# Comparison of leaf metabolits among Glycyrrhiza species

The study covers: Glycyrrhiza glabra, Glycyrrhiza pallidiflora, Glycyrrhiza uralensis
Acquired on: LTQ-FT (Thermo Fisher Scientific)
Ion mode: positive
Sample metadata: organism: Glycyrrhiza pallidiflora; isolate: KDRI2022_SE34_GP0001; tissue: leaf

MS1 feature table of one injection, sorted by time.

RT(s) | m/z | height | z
1919 | 293.055 | 2.4e4 | -
1919 | 497.200 | 1.8e4 | -
1921 | 235.177 | 6.6e4 | 1
1923 | 374.181 | 6.0e4 | -
1923 | 452.285 | 2.5e4 | -
1923 | 552.208 | 2.5e4 | -
1923 | 557.163 | 1.8e4 | -
1925 | 379.137 | 8.3e4 | 1
1927 | 457.241 | 4.4e4 | 1
1927 | 810.400 | 3.2e4 | -
1927 | 695.293 | 2.7e4 | -
1928 | 435.259 | 2.8e4 | -
1928 | 609.218 | 2.1e4 | 1
1930 | 452.286 | 6.6e4 | 1
1930 | 377.042 | 4.4e4 | -
1930 | 668.292 | 2.8e4 | -
1930 | 557.257 | 2.7e4 | -
1930 | 271.189 | 2.6e4 | -
1930 | 552.302 | 2.6e4 | -
1930 | 457.227 | 1.8e4 | -
1932 | 457.241 | 7.8e4 | 1
1932 | 545.330 | 5.3e4 | 1
1932 | 535.275 | 3.3e4 | -
1932 | 448.218 | 3.3e4 | -
1932 | 579.171 | 1.8e4 | -
1933 | 525.364 | 6.3e4 | 1
1933 | 810.875 | 2.4e4 | -
1933 | 441.173 | 2.3e4 | -
1935 | 453.173 | 3.5e4 | -
1935 | 435.259 | 2.4e4 | -
1937 | 448.218 | 2.9e4 | -
1937 | 611.288 | 1.9e4 | -
1937 | 291.098 | 1.9e4 | -
1938 | 563.155 | 3.5e4 | -
1938 | 271.188 | 3.3e4 | -
1938 | 549.160 | 2.5e4 | -
1940 | 441.173 | 4.1e4 | -
1940 | 717.201 | 3.4e4 | -
1940 | 337.573 | 2.7e4 | -
1940 | 695.187 | 2.5e4 | -
1940 | 695.207 | 2.4e4 | -
1940 | 434.202 | 2.3e4 | -
1942 | 436.218 | 4.9e4 | 1
1942 | 298.077 | 4.8e4 | -
1942 | 543.242 | 2.6e4 | -
1942 | 338.075 | 2.5e4 | -
1942 | 538.286 | 2.4e4 | -
1942 | 413.215 | 1.9e4 | -
1943 | 380.032 | 7.2e4 | -
1943 | 614.114 | 2.8e4 | 2
1943 | 423.090 | 2.0e4 | -
1943 | 1107.996 | 1.9e4 | -
1945 | 911.221 | 9.6e4 | 2
1945 | 598.174 | 8.0e4 | -
1945 | 1208.299 | 5.5e4 | 2
1945 | 308.574 | 4.2e4 | -
1945 | 596.191 | 3.7e4 | -
1945 | 311.995 | 2.4e4 | -
1945 | 911.702 | 2.3e4 | -
1945 | 433.113 | 2.0e4 | -
1946 | 297.575 | 5.1e4 | -
1948 | 287.055 | 8.8e4 | -
1948 | 297.573 | 5.9e4 | 2
1948 | 297.588 | 4.3e4 | -
1948 | 594.663 | 3.8e4 | 1
1948 | 596.128 | 3.3e4 | -
1948 | 1017.325 | 2.9e4 | -
1948 | 308.568 | 2.7e4 | -
1948 | 287.049 | 2.2e4 | -
1949 | 308.001 | 6.1e4 | -
1949 | 423.165 | 5.0e4 | -
1949 | 1211.210 | 3.1e4 | 1
1949 | 825.220 | 2.6e4 | -
1949 | 911.200 | 2.1e4 | -
1949 | 1214.317 | 2.1e4 | -
1949 | 911.165 | 1.8e4 | 2
1951 | 309.998 | 4.6e4 | -
1951 | 1203.441 | 3.0e4 | 1
1951 | 440.179 | 2.3e4 | -
1951 | 1040.311 | 2.2e4 | -
1951 | 359.752 | 1.9e4 | -
1952 | 298.086 | 7.0e4 | -
1952 | 1263.399 | 3.2e4 | -
1952 | 308.567 | 3.0e4 | -
1952 | 298.089 | 3.0e4 | -
1952 | 614.130 | 2.8e4 | -
1952 | 1285.380 | 2.0e4 | -
1952 | 528.641 | 1.9e4 | -
1954 | 669.240 | 8.0e4 | 1
1954 | 686.266 | 7.8e4 | 1
1954 | 445.147 | 4.5e4 | -
1956 | 691.222 | 7.4e4 | 1
1956 | 619.203 | 3.9e4 | -
1956 | 654.240 | 2.1e4 | -
1957 | 725.230 | 6.7e4 | 1
1957 | 492.244 | 5.7e4 | -
1957 | 497.200 | 4.3e4 | -
1957 | 477.233 | 2.8e4 | -
1957 | 659.195 | 2.2e4 | -
1959 | 1241.319 | 2.6e4 | -
1961 | 377.180 | 4.5e4 | -
1961 | 394.157 | 4.1e4 | -
1961 | 411.184 | 4.1e4 | -
1961 | 695.293 | 2.1e4 | -
1961 | 438.233 | 1.8e4 | -
1962 | 685.199 | 7.8e4 | 1
1962 | 312.581 | 5.4e4 | -
1962 | 418.176 | 3.6e4 | -
1962 | 271.189 | 3.2e4 | -
1962 | 685.167 | 2.0e4 | -
1962 | 435.129 | 1.9e4 | -
1964 | 415.137 | 8.8e4 | 1
1964 | 436.218 | 6.0e4 | -
1964 | 785.303 | 5.2e4 | -
1964 | 410.177 | 5.0e4 | -
1964 | 802.314 | 4.4e4 | -
1964 | 802.287 | 3.9e4 | 1
1964 | 547.346 | 3.7e4 | -
1964 | 371.207 | 3.3e4 | -
1964 | 475.218 | 3.2e4 | 1
1964 | 608.202 | 3.2e4 | 2
1964 | 412.128 | 3.2e4 | -
1964 | 205.091 | 2.1e4 | -
1964 | 205.087 | 2.1e4 | -
1966 | 410.170 | 8.2e4 | 1
1966 | 393.144 | 7.9e4 | -
1966 | 809.322 | 6.7e4 | 1
1966 | 393.151 | 5.7e4 | -
1966 | 555.208 | 5.6e4 | -
1966 | 438.234 | 4.0e4 | -
1966 | 787.339 | 3.6e4 | -
1966 | 413.146 | 3.3e4 | -
1966 | 231.102 | 3.2e4 | -
1966 | 609.220 | 3.1e4 | 2
1966 | 807.270 | 3.0e4 | 1
1966 | 807.242 | 2.7e4 | 1
1966 | 625.286 | 2.7e4 | -
1966 | 806.388 | 2.7e4 | -
1966 | 257.081 | 2.4e4 | -
1966 | 469.354 | 2.2e4 | -
1966 | 443.189 | 2.2e4 | -
1966 | 804.350 | 2.2e4 | -
1966 | 208.395 | 1.9e4 | -
1967 | 417.161 | 6.7e4 | 1
1967 | 412.206 | 6.4e4 | -
1967 | 499.215 | 4.6e4 | -
1967 | 476.213 | 4.4e4 | -
1967 | 494.260 | 4.2e4 | 1
1967 | 379.039 | 3.4e4 | -
1967 | 377.171 | 3.1e4 | -
1967 | 375.238 | 2.4e4 | -
1967 | 656.313 | 2.2e4 | -
1967 | 811.343 | 2.1e4 | -
1969 | 806.403 | 5.6e4 | -
1969 | 979.273 | 3.6e4 | 1
1969 | 1039.307 | 3.6e4 | -
1969 | 208.389 | 3.1e4 | -
1969 | 1017.325 | 2.7e4 | 1
1969 | 395.181 | 2.4e4 | -
1970 | 312.589 | 1.0e5 | -
1970 | 1041.344 | 5.6e4 | 1
1970 | 312.592 | 5.5e4 | -
1970 | 377.042 | 4.4e4 | -
1970 | 1271.328 | 4.1e4 | 1
1970 | 528.139 | 2.7e4 | -
1970 | 412.224 | 2.2e4 | -
1970 | 419.191 | 2.2e4 | -
1972 | 441.173 | 8.6e4 | 1
1972 | 647.131 | 5.6e4 | 1
1972 | 494.260 | 5.5e4 | 1
1972 | 479.119 | 4.7e4 | -
1972 | 1175.274 | 4.4e4 | -
1972 | 208.389 | 4.2e4 | -
1972 | 647.148 | 3.9e4 | -
1972 | 1249.348 | 2.9e4 | -
1972 | 543.184 | 2.1e4 | -
1972 | 312.595 | 2.0e4 | -
1972 | 529.158 | 2.0e4 | -
1973 | 1197.256 | 3.2e4 | 1
1973 | 644.150 | 2.7e4 | 2
1973 | 441.160 | 1.9e4 | -
1975 | 573.086 | 8.2e4 | 1
1977 | 373.222 | 3.8e4 | 1
1977 | 379.039 | 3.0e4 | -
1977 | 413.215 | 2.7e4 | -
1978 | 569.187 | 6.9e4 | 1
1978 | 450.197 | 2.0e4 | -
1980 | 538.286 | 1.0e5 | 1
1980 | 521.260 | 8.6e4 | 1
1980 | 373.222 | 4.7e4 | 1
1980 | 543.222 | 2.5e4 | -
1980 | 591.169 | 2.2e4 | -
1980 | 391.233 | 2.1e4 | -
1980 | 503.249 | 1.9e4 | -
1982 | 656.255 | 5.8e4 | -
1982 | 661.211 | 4.3e4 | 1
1982 | 639.229 | 3.8e4 | -
1982 | 611.364 | 2.5e4 | -
1982 | 311.995 | 1.8e4 | -
1983 | 811.419 | 4.5e4 | -
